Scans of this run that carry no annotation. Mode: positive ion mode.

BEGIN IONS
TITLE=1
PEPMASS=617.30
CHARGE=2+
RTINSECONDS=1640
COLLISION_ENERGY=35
423.51 100
599.61 84
598.98 83
813.28 64
945.41 52
592.47 27
407.30 21
271.32 21
213.35 20
581.24 17
END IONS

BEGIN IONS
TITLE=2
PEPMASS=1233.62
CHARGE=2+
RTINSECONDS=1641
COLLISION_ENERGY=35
615.36 100
457.30 72
421.51 69
439.22 63
813.18 56
597.50 41
535.17 23
795.17 23
579.32 21
403.49 18
END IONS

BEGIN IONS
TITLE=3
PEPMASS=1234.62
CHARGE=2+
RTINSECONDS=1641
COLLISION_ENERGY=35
615.23 100
813.25 59
421.42 57
457.26 43
439.31 37
597.39 27
632.91 25
651.22 18
440.45 15
814.20 13
END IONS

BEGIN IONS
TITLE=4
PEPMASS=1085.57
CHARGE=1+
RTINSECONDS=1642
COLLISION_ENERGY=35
939.17 100
597.35 52
565.32 45
723.45 39
583.14 35
421.45 30
439.21 28
758.98 24
741.30 23
601.27 18
END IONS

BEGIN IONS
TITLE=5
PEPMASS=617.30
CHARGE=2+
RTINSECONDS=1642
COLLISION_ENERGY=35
423.42 100
599.54 52
813.35 43
597.67 32
598.92 32
506.40 17
421.18 14
405.42 14
571.34 14
202.15 13
END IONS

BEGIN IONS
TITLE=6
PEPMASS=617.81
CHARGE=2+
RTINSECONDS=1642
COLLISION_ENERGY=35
813.16 100
423.46 94
814.23 25
945.12 22
599.48 17
600.53 17
441.19 16
233.29 16
587.47 14
205.25 13
END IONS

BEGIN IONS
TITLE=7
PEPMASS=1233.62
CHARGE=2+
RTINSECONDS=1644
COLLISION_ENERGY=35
615.08 100
633.20 73
421.37 65
457.26 63
439.40 55
597.45 48
813.18 35
615.72 27
579.65 23
561.52 18
END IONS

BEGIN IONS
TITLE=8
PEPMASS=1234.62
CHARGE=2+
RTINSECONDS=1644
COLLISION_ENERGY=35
615.35 100
439.42 90
813.20 76
597.31 71
421.41 69
457.43 62
632.97 44
814.25 33
381.33 27
616.44 25
END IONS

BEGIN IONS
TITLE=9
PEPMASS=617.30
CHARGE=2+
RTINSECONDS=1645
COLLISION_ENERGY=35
599.28 100
812.97 77
403.23 64
597.32 50
423.25 50
506.29 48
411.29 43
439.44 37
483.58 31
233.40 30
END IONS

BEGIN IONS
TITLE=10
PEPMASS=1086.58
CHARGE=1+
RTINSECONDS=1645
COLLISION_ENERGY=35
939.09 100
439.27 33
597.30 32
565.19 32
583.10 30
601.10 24
421.43 23
723.15 21
758.93 20
741.36 20
END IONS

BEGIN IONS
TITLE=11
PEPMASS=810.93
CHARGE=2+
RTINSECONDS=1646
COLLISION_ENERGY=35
736.62 100
680.11 55
737.64 24
788.19 19
1164.60 19
666.15 17
1165.64 11
681.10 11
723.07 11
793.07 9
END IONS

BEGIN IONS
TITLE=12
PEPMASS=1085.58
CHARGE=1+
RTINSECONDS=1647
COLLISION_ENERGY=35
939.29 100
597.31 59
439.28 37
741.14 36
583.15 27
421.31 23
565.31 22
601.25 22
723.00 18
405.55 14
END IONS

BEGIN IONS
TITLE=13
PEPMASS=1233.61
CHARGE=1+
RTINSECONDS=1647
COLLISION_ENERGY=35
1101.36 100
895.12 85
813.14 81
811.11 62
823.12 58
615.69 50
1041.02 48
541.34 47
421.53 36
811.90 29
END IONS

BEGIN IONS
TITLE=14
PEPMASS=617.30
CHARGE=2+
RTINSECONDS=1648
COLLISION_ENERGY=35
569.03 100
469.11 70
813.20 57
599.37 53
580.55 45
606.51 44
486.38 41
602.32 41
351.41 31
388.07 30
END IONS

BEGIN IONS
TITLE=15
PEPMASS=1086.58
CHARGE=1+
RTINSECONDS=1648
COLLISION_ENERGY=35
939.12 100
439.27 68
565.10 60
583.20 47
597.33 42
758.99 37
747.67 25
740.95 23
939.92 23
723.19 21
END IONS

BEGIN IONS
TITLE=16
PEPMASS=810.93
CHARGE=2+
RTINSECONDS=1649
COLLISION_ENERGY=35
737.09 100
736.35 96
680.14 92
1164.55 30
666.09 26
722.69 23
788.07 23
1165.63 19
681.06 18
1065.57 16
END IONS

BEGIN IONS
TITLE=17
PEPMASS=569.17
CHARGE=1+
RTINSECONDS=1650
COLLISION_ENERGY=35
321.19 100
551.18 57
363.23 37
322.17 24
533.22 21
552.19 17
429.16 13
541.61 11
345.24 11
364.27 9
END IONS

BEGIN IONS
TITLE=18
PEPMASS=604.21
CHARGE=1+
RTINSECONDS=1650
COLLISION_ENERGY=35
569.02 100
570.07 3
END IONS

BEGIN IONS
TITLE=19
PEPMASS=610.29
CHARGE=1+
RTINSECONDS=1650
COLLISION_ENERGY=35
397.19 100
448.25 83
577.32 22
449.23 22
398.28 21
195.10 16
436.27 11
368.19 10
365.38 9
578.37 8
END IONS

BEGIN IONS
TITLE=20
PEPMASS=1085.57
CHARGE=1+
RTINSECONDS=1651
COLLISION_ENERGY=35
581.44 100
423.46 84
939.20 50
565.33 48
439.41 38
597.14 34
584.96 32
723.40 30
747.07 27
421.50 26
END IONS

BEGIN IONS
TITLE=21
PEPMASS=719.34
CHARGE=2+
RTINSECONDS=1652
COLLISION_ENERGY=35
576.47 100
695.43 46
702.26 35
900.39 35
685.82 32
951.70 32
637.88 31
312.02 30
682.82 29
555.92 25
END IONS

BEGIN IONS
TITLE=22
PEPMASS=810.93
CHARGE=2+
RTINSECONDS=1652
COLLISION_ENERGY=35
736.38 100
737.10 99
680.54 67
679.81 59
788.08 33
1164.59 30
666.14 28
722.53 22
1165.60 22
1065.48 18
END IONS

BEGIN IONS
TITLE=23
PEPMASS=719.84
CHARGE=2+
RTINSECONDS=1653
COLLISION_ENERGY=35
975.03 100
686.01 39
700.64 39
547.05 38
969.39 34
691.87 29
539.04 28
589.49 26
577.41 25
1106.79 23
END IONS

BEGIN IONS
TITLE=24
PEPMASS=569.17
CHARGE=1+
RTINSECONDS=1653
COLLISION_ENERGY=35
321.22 100
551.14 64
363.22 37
533.22 20
322.24 19
541.38 17
552.22 14
542.01 11
345.24 11
319.27 11
END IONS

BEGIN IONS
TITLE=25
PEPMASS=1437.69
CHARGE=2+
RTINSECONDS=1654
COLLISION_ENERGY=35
1355.72 100
597.41 71
975.10 34
579.42 27
1347.35 23
1897.94 23
615.20 22
1363.52 15
633.24 15
535.18 12
END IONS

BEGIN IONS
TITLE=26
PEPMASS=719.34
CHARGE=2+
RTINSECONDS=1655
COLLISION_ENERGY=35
576.51 100
911.96 39
674.38 30
577.72 27
975.26 24
658.59 21
486.75 16
681.41 13
589.42 12
646.51 12
END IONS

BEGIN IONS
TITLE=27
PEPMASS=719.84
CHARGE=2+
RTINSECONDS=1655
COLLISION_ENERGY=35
975.12 100
700.27 45
621.17 42
1107.19 41
538.81 40
674.85 36
957.31 32
422.47 28
560.19 24
607.45 19
END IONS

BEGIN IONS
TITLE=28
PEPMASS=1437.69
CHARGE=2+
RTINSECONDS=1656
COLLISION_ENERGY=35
597.53 100
439.23 74
1356.54 70
615.19 59
1274.75 50
457.08 46
598.65 42
1257.89 42
813.35 38
786.39 35
END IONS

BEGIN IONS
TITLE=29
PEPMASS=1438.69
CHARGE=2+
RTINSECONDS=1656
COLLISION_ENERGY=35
1356.40 100
615.27 87
1355.77 82
1275.07 51
597.41 39
579.47 33
633.21 31
1357.06 29
457.28 24
1898.00 23
END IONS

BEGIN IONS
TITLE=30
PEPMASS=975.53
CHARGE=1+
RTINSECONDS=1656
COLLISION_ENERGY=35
615.26 100
457.27 63
439.37 45
633.06 31
421.44 24
813.32 21
597.44 15
579.41 10
650.90 8
614.59 5
END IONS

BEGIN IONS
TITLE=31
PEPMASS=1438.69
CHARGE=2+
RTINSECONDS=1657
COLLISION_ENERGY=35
1355.86 100
615.36 96
1356.57 76
597.24 56
1275.06 54
632.89 35
1274.45 31
975.08 30
421.33 29
1354.94 28
END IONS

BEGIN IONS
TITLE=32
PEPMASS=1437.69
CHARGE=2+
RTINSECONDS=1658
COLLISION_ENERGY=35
597.45 100
439.53 88
1355.58 84
615.67 83
1274.58 61
1898.81 50
421.45 49
813.24 46
615.07 44
975.23 36
END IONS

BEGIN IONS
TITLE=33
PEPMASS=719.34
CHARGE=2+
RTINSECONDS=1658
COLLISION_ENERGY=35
975.33 100
576.66 97
613.28 57
577.51 46
1106.94 40
700.47 39
319.19 36
473.88 36
555.46 30
421.69 28
END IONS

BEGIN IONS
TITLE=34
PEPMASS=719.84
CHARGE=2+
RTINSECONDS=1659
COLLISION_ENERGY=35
975.27 100
1106.88 19
441.13 15
1107.92 13
702.68 12
331.39 12
308.06 10
976.75 10
621.65 6
589.37 6
END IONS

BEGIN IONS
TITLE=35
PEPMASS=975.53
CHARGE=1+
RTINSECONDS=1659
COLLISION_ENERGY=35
615.29 100
457.30 52
439.29 46
633.04 36
597.32 27
421.36 23
813.13 20
579.45 17
651.04 5
616.34 4
END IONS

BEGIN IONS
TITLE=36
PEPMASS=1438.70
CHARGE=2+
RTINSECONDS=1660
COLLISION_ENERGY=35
1355.66 100
615.23 78
1356.47 58
633.01 44
597.46 31
975.04 29
1357.16 22
936.98 21
439.30 19
1275.43 18
END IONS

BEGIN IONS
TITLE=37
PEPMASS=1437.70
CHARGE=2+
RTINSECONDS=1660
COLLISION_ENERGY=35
1275.15 100
579.56 81
1356.39 65
615.37 55
597.36 53
1077.19 49
1192.64 45
633.03 38
451.66 31
936.85 29
END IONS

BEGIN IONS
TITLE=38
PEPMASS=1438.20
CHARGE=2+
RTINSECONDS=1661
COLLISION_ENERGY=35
1355.77 100
615.30 67
1356.71 33
1275.04 33
597.44 23
439.40 22
812.83 18
579.46 15
457.26 13
1898.52 12
END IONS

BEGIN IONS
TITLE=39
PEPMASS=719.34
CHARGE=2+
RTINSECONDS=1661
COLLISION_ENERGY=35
975.05 100
576.76 94
437.10 72
606.69 39
1107.15 32
539.00 26
510.39 23
442.47 21
586.56 20
700.72 19
END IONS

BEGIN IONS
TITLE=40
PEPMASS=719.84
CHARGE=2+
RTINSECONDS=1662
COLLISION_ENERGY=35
1107.20 100
975.45 95
607.54 33
683.41 31
672.20 30
609.76 27
631.12 26
604.57 21
700.22 20
540.48 18
END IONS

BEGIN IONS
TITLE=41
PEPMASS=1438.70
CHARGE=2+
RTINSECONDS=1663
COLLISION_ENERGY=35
1355.63 100
1356.58 82
1274.79 81
615.27 57
632.83 33
579.40 31
457.33 27
421.65 26
1094.43 23
439.26 23
END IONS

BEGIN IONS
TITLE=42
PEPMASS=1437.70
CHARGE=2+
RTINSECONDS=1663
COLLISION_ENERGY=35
615.36 100
439.35 58
1275.17 57
457.53 43
456.85 41
728.85 35
937.19 26
421.49 25
1355.28 25
1898.69 23
END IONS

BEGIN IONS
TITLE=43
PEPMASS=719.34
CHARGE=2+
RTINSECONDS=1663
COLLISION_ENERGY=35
704.54 100
576.40 80
974.96 72
689.38 64
463.10 59
699.73 59
686.43 54
889.53 51
664.88 51
1107.16 38
END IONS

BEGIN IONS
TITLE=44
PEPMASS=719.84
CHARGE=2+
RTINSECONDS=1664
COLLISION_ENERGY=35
975.05 100
1107.01 49
667.58 43
675.94 33
620.70 23
457.01 21
270.64 18
976.17 17
701.21 17
579.55 17
END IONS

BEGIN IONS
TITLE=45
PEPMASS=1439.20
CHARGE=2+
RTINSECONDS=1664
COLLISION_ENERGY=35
1356.52 100
1355.62 62
615.37 47
597.44 40
1275.37 38
439.34 30
632.75 24
579.38 23
421.46 21
457.45 18
END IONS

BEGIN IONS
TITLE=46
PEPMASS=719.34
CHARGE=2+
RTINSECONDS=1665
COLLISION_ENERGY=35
699.64 100
576.43 62
860.09 23
368.90 22
380.91 22
457.37 20
349.39 20
474.78 19
360.34 18
453.29 18
END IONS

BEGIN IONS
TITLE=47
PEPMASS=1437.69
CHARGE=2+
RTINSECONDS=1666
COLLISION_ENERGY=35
1356.12 100
597.46 94
1274.84 86
457.55 82
1354.68 56
615.47 55
421.51 52
579.52 39
975.24 32
439.24 30
END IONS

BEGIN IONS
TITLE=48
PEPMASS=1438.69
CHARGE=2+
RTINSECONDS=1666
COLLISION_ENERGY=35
1356.04 100
615.31 56
1275.33 33
439.41 30
597.17 25
1274.48 24
1356.87 24
1898.84 22
632.69 16
975.21 16
END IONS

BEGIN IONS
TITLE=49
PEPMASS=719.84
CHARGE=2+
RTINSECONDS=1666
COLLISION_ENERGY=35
975.30 100
976.44 39
339.26 33
644.93 28
1106.69 27
957.09 19
692.33 18
330.65 18
475.24 16
457.08 13
END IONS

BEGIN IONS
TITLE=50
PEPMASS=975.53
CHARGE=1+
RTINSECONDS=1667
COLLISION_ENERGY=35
615.16 100
457.27 58
439.38 46
632.95 42
597.32 25
421.53 23
813.24 23
579.30 16
351.31 10
320.91 5
END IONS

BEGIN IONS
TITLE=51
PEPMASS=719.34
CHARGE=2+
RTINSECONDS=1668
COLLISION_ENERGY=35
576.43 100
577.43 58
810.58 38
975.04 37
622.94 28
666.12 28
617.30 23
621.58 23
811.58 21
783.26 21
END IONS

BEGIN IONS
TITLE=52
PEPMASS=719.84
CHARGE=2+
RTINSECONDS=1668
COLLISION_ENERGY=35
895.06 100
975.33 57
701.46 56
559.05 49
331.26 47
457.36 46
607.61 40
958.26 37
646.55 36
1017.53 26
END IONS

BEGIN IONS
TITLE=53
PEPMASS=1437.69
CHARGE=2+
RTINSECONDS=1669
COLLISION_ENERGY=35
1355.79 100
1275.10 51
615.24 37
439.54 36
1095.11 29
1734.77 26
1937.60 26
1396.83 20
597.28 19
1981.50 19
END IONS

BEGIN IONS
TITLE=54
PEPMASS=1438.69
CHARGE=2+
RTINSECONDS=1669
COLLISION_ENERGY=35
1356.43 100
1355.75 38
1274.78 38
936.60 21
615.54 19
439.60 16
596.97 16
975.29 15
597.57 14
579.54 12
END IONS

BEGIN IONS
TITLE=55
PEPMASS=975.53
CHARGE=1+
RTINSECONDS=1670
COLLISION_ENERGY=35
457.27 100
615.28 100
439.42 95
597.34 43
633.23 42
813.17 41
421.46 38
613.54 26
632.37 26
579.44 25
END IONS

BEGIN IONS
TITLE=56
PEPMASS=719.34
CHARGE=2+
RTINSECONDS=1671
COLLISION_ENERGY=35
576.56 100
701.08 31
456.96 26
681.89 16
589.45 15
620.36 12
537.28 12
603.31 11
312.05 10
639.15 10
END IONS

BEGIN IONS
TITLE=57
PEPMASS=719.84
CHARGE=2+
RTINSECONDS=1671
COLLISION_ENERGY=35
607.56 100
577.46 70
975.24 66
525.18 43
895.19 42
921.20 41
285.41 36
475.33 35
608.72 34
505.62 33
END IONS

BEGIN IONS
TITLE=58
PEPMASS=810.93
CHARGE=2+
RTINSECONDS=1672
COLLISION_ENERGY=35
736.67 100
680.08 44
722.69 21
1164.58 16
737.67 16
666.13 16
1221.65 14
681.08 11
1065.56 9
787.79 9
END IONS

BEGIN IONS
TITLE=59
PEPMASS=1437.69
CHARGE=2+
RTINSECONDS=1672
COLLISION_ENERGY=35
615.36 100
499.40 79
421.70 55
579.25 51
597.49 39
633.06 31
457.51 27
1194.86 26
1634.67 23
439.53 17
END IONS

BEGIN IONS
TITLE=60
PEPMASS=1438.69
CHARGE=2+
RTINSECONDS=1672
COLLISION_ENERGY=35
1355.89 100
615.37 71
1347.18 38
1275.75 26
813.20 21
421.24 20
597.42 19
439.37 18
1274.80 15
805.08 14
END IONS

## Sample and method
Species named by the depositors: Glycine max
Mass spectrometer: LTQ-FT (Thermo Fisher Scientific)
This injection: tissue: green seed; cultivar: Tanbakuro; organism: Glycine max
Dataset: Comparison of seed metabolites among soybean varieties
Accession: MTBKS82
